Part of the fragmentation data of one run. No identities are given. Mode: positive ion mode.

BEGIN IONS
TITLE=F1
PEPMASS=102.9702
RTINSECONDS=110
79.017 89
84.960 48
92.997 66
97.028 100
END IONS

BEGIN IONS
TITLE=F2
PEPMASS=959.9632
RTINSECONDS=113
139.045 27
272.954 26
332.051 24
498.984 26
587.061 36
610.777 25
673.985 36
701.915 29
705.976 24
758.217 26
775.470 26
816.828 27
832.509 29
871.940 29
897.239 26
958.031 24
958.259 22
959.968 100
END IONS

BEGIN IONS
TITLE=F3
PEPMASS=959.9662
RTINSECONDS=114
181.086 26
269.911 23
498.482 30
512.948 19
578.945 27
703.965 33
714.968 21
723.942 24
749.076 26
784.753 32
841.083 18
841.764 17
851.679 18
896.072 18
939.095 20
950.006 20
957.981 28
959.960 100
END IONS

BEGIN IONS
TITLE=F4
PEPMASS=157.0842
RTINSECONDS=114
126.083 24
128.947 30
139.073 16
141.090 64
157.084 100
END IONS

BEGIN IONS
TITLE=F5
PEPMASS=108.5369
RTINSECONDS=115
77.999 100
90.961 54
91.122 59
END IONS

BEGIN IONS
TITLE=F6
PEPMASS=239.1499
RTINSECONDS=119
82.958 32
89.060 52
105.030 17
139.109 32
163.076 100
181.941 5
192.102 49
195.122 46
221.133 52
END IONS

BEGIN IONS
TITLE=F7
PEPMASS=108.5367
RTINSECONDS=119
90.949 16
97.512 21
98.511 100
98.565 5
99.530 18
END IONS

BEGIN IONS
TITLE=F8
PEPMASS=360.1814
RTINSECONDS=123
105.035 62
163.074 100
223.127 17
225.876 17
228.182 23
293.182 19
311.907 22
317.107 20
329.221 3
331.254 34
336.832 17
339.039 28
343.151 28
343.213 19
344.924 24
349.131 17
358.219 15
END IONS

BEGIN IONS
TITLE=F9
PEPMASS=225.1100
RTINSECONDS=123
87.045 28
87.906 54
97.969 41
100.116 61
137.962 40
149.099 53
159.972 57
171.959 40
178.995 13
182.991 44
189.086 46
207.105 36
225.110 100
END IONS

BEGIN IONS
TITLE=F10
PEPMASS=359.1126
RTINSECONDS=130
105.032 100
163.075 92
181.055 41
199.069 31
201.054 28
203.030 34
221.055 45
223.103 47
227.037 31
229.132 34
263.054 42
289.122 34
297.140 27
313.102 29
316.916 26
331.122 31
332.116 24
349.131 25
END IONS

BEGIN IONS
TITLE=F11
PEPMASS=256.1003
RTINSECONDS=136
90.974 27
111.080 41
117.089 38
122.027 34
135.087 100
149.060 42
158.090 64
195.120 54
203.103 28
214.998 32
217.046 15
222.160 35
226.944 24
239.032 30
239.145 78
246.808 18
251.017 35
251.046 12
END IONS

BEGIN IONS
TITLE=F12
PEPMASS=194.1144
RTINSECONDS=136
109.099 64
133.082 44
139.062 38
158.969 26
178.124 54
181.014 53
182.099 5
194.117 100
END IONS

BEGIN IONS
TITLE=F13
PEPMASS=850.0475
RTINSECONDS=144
182.921 42
246.918 34
298.128 34
304.047 38
319.927 47
371.130 48
449.949 33
539.173 44
543.965 37
563.953 38
564.104 33
581.982 40
619.529 40
659.444 36
659.893 39
770.672 34
807.996 100
850.051 50
END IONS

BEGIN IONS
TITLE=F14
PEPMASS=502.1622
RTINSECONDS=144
194.188 28
222.027 49
231.059 45
241.151 43
243.925 46
245.141 32
298.126 58
305.109 50
351.196 38
352.886 47
367.242 38
372.004 54
385.021 56
456.016 53
460.868 35
465.060 21
496.124 19
502.162 100
END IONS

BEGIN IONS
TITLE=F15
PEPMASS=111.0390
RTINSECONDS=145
77.996 100
79.016 48
86.990 97
87.002 90
87.119 57
98.976 27
99.011 25
111.040 82
END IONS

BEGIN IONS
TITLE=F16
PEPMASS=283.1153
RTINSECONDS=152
82.072 14
84.960 17
109.093 17
127.038 11
129.058 24
132.104 17
186.105 12
195.209 12
223.005 8
248.254 10
259.024 10
259.100 23
281.140 13
283.114 100
END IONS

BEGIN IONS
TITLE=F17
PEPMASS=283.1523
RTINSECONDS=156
93.069 23
149.093 20
159.024 23
163.144 19
184.116 26
225.109 20
227.828 2
247.136 17
260.055 18
266.064 12
267.191 20
283.152 100
END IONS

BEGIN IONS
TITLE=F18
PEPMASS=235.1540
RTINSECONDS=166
102.061 37
107.087 29
113.056 75
118.082 31
125.096 20
137.007 26
143.111 100
189.119 32
194.942 33
201.099 37
213.006 35
217.139 72
217.172 23
218.152 24
219.092 13
225.109 48
END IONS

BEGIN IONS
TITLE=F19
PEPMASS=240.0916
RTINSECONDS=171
99.041 31
105.030 24
122.960 24
133.084 19
133.141 14
137.100 18
163.073 34
180.133 37
195.114 40
205.088 28
223.201 11
238.056 31
238.178 25
240.091 100
END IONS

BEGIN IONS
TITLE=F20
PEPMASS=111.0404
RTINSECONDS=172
96.008 81
98.936 48
100.029 100
END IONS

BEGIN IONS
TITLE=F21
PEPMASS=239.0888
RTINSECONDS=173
94.114 14
109.032 19
120.079 46
133.084 14
145.847 2
152.073 13
163.076 14
166.082 8
166.113 2
179.035 10
180.074 2
192.101 24
213.110 17
218.998 17
220.088 8
239.089 100
END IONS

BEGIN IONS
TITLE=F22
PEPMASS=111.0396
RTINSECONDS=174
74.973 40
86.941 7
87.012 46
88.024 49
92.108 5
96.009 64
97.030 100
99.012 54
100.011 35
100.035 48
100.092 15
END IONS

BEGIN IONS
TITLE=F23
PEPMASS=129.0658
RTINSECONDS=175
98.517 31
129.065 100
END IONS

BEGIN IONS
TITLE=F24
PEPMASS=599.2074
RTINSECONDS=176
145.049 21
165.054 20
181.049 27
189.052 19
198.069 19
205.051 24
233.076 45
249.112 100
250.113 33
263.112 25
267.124 51
281.139 18
283.148 32
301.114 23
325.107 21
337.108 21
342.227 20
381.165 23
END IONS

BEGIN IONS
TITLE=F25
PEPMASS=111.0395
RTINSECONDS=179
87.008 22
99.013 100
100.034 10
END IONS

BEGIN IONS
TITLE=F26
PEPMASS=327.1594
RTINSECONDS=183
107.084 52
117.073 54
125.065 56
130.051 55
133.059 54
135.043 50
135.082 100
150.032 51
163.078 63
181.047 85
203.134 63
215.123 58
217.119 65
286.279 54
294.153 51
295.122 52
309.207 52
309.234 53
END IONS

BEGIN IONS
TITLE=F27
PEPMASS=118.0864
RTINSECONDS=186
87.259 5
118.086 100
END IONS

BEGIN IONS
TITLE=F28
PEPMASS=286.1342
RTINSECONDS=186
127.076 68
141.087 72
185.156 58
195.109 32
197.074 100
200.192 47
209.090 82
209.110 50
215.109 67
247.243 78
249.090 51
249.112 61
250.161 89
251.121 92
253.107 58
253.141 64
255.986 29
270.879 85
END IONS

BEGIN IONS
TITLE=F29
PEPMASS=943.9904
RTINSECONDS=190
173.066 21
213.197 19
293.158 27
308.179 22
316.056 21
341.155 20
363.158 27
365.149 27
401.041 20
402.168 23
597.215 19
603.201 40
604.210 19
764.746 21
831.151 22
833.342 19
896.930 28
943.995 100
END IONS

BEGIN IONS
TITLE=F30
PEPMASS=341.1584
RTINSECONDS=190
105.034 45
109.061 43
140.065 45
155.068 50
163.081 51
165.095 100
191.036 48
247.093 45
249.087 43
250.180 53
251.071 51
252.933 61
281.180 57
310.091 49
313.091 44
325.072 57
339.145 41
341.157 83
END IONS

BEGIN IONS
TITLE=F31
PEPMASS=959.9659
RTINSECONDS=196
130.051 45
293.155 59
303.053 43
322.050 64
325.021 51
379.208 52
380.002 41
400.197 41
549.394 53
577.148 41
607.147 47
629.030 44
759.313 43
780.127 47
793.857 51
861.780 42
896.257 57
959.966 100
END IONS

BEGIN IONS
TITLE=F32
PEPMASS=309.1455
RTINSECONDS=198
115.080 40
127.074 27
137.058 30
155.103 27
191.073 37
191.901 36
195.092 33
209.190 30
219.961 37
243.270 29
247.165 24
264.019 29
266.873 26
285.110 32
291.135 100
292.141 29
305.091 32
309.150 83
END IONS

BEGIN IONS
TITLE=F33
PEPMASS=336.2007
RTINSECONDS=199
139.109 53
145.099 60
153.133 54
181.127 65
191.102 55
219.169 46
227.142 56
232.136 59
233.140 81
235.126 60
276.076 52
277.114 54
285.154 79
290.950 46
300.191 56
301.167 100
302.164 49
334.214 62
END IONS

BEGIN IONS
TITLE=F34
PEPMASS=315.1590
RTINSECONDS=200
107.050 100
108.049 34
126.966 35
133.066 79
149.063 59
151.116 35
177.087 46
184.073 32
223.074 33
230.872 41
243.109 32
243.174 41
256.263 38
281.159 45
285.143 34
293.897 37
299.093 42
303.094 39
END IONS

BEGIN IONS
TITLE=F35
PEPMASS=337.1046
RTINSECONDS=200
109.026 46
115.077 38
131.051 58
133.063 44
151.103 40
172.100 36
173.087 39
174.122 41
223.237 38
271.075 52
283.160 51
301.166 49
303.299 44
319.153 42
319.195 38
320.087 43
335.137 43
337.108 100
END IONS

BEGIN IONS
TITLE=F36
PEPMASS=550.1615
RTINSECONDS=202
181.121 30
183.055 34
233.091 27
247.931 35
247.962 25
263.125 29
283.016 25
287.131 25
300.956 37
337.105 32
340.259 34
358.163 33
366.088 27
377.252 32
378.999 31
527.000 32
527.480 27
550.159 100
END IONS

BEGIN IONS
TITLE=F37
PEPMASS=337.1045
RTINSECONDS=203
107.088 98
116.016 92
139.111 56
140.072 84
161.915 82
164.047 35
195.197 10
212.076 100
228.132 90
281.873 71
285.063 71
301.160 68
302.171 77
308.993 65
316.923 63
319.288 48
335.221 68
END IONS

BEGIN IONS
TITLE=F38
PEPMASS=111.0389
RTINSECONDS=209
77.999 47
78.064 9
79.016 36
87.003 42
88.025 93
88.102 22
90.895 7
91.029 34
96.004 37
97.027 75
99.017 100
100.034 44
100.136 32
END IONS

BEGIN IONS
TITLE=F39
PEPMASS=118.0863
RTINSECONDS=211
100.025 15
118.086 100
END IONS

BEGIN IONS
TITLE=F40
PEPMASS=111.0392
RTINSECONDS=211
78.000 78
79.028 92
80.014 71
88.023 84
91.029 100
96.010 76
96.865 92
97.029 85
99.011 61
101.037 73
111.036 77
END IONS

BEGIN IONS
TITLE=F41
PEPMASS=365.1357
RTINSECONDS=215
82.023 21
89.063 32
168.076 23
168.105 24
172.045 26
200.108 24
250.945 50
252.140 28
339.222 17
347.140 20
349.280 21
349.321 28
350.243 31
350.932 32
363.175 31
363.222 23
363.290 19
365.131 100
END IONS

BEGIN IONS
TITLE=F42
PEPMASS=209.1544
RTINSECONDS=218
87.045 61
103.057 60
107.079 42
127.033 83
149.082 27
151.113 45
165.125 100
175.094 61
177.053 68
191.144 44
193.103 35
193.145 53
209.156 67
END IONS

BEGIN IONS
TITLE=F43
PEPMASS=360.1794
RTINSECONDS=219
105.038 29
109.101 26
111.007 31
111.076 27
149.133 23
163.074 100
167.070 21
187.019 24
189.034 32
191.139 27
277.144 23
285.083 21
286.070 25
301.101 24
327.186 26
327.229 30
332.029 24
358.144 21
END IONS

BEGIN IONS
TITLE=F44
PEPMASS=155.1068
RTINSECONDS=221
95.087 56
100.086 49
113.098 53
113.967 60
117.933 54
136.955 42
137.093 44
155.109 100
END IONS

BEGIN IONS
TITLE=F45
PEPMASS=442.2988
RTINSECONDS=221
103.071 26
121.087 26
141.095 28
143.052 29
147.103 34
167.073 27
169.091 30
203.029 30
205.119 31
226.109 29
251.131 36
284.077 34
315.081 27
317.811 28
331.133 30
387.271 31
421.874 29
442.301 100
END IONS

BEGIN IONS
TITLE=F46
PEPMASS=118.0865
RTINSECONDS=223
116.966 9
118.086 100
118.113 15
END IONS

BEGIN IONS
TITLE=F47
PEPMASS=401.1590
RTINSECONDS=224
131.087 62
167.073 100
214.083 70
217.092 91
218.072 48
276.073 79
295.091 92
302.849 53
308.119 53
315.080 50
321.068 51
322.118 65
330.113 65
341.235 59
343.110 83
349.172 50
368.137 75
383.148 52
END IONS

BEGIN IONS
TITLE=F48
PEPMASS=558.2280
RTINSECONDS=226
139.050 25
140.069 100
141.073 29
167.069 30
199.077 37
209.162 32
227.139 28
243.087 26
249.166 27
289.142 27
358.099 28
361.096 26
361.211 26
404.296 31
436.124 25
505.350 25
512.863 26
556.274 33
END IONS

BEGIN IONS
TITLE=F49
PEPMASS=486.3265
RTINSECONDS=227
103.077 48
147.105 48
215.056 47
235.077 52
259.203 38
290.218 49
303.178 42
305.234 51
311.233 48
313.946 64
367.165 44
375.012 41
393.067 43
406.085 48
444.174 41
466.257 48
484.193 39
486.324 100
END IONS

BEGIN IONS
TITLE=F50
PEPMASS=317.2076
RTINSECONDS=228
84.046 45
101.067 41
107.050 49
129.067 60
130.053 100
133.070 53
134.074 60
147.077 81
149.060 55
153.131 50
173.053 46
199.102 47
252.194 61
255.230 45
257.177 41
299.199 62
315.177 47
317.211 54
END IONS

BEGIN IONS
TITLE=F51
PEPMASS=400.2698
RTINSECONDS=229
85.028 25
95.052 19
95.085 20
169.060 22
195.095 20
207.022 19
217.093 26
267.061 20
270.094 19
298.825 21
323.138 30
324.194 19
349.198 27
359.251 21
379.936 19
383.249 20
388.082 21
400.269 100
END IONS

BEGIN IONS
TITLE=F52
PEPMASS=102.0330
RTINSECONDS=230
79.017 81
82.036 30
88.025 100
END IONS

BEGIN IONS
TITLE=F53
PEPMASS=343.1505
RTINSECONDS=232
109.068 41
141.132 29
163.073 100
163.104 45
167.109 31
178.095 32
183.101 33
205.085 33
227.166 39
265.167 48
283.180 32
291.201 30
293.209 33
294.085 44
307.196 35
327.184 35
331.085 31
343.151 35
END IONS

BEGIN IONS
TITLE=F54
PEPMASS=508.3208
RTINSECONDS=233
105.067 42
140.065 46
177.085 60
177.114 100
186.973 39
192.107 44
230.157 63
296.154 39
311.131 46
323.046 50
339.083 46
397.886 55
398.073 43
412.269 38
431.264 62
461.222 38
489.315 45
498.987 49
END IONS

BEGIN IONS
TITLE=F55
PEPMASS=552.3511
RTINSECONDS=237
80.053 69
144.009 63
146.094 100
177.109 65
184.076 57
222.148 73
225.091 66
232.906 55
255.201 58
270.839 80
276.847 92
278.964 55
305.869 69
419.220 57
493.126 65
529.477 81
541.353 70
549.315 81
END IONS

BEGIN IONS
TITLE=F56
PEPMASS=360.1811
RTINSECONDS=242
103.053 35
157.095 32
163.078 100
164.076 63
167.073 29
181.006 39
187.115 30
192.085 38
195.133 42
197.155 36
216.154 42
225.178 33
231.129 36
289.179 31
299.093 33
341.250 30
343.998 40
358.223 36
END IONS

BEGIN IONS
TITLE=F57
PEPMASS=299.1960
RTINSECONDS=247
113.060 52
121.102 60
126.065 59
129.065 53
129.090 59
130.076 54
131.060 47
135.114 58
147.072 49
147.096 46
153.125 49
161.066 59
183.131 63
195.117 53
237.054 57
254.183 52
283.176 100
297.270 46
END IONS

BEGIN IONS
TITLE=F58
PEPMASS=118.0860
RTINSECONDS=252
112.980 15
118.087 100
END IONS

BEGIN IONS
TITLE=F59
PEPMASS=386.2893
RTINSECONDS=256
85.032 22
148.120 29
154.129 23
161.064 26
171.100 27
177.091 20
183.104 28
189.167 29
208.074 22
224.084 33
255.173 20
259.161 30
269.108 28
296.099 22
333.204 21
383.221 21
384.270 55
386.291 100
END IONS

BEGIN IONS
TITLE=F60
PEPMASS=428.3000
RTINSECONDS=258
85.026 30
101.058 27
125.061 31
165.090 33
207.102 34
207.134 27
257.174 35
261.104 26
298.114 28
334.174 24
357.279 25
375.250 24
377.256 26
386.869 27
395.236 29
395.274 25
409.324 24
428.304 100
END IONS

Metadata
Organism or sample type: Homo sapiens
Mass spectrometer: maXis
This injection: time: week 8; treatment: personal products resumed; material: skin swab, Armpit; clinical group: healthy; method: C18 positive ESI, maXis Q-TOF
Study: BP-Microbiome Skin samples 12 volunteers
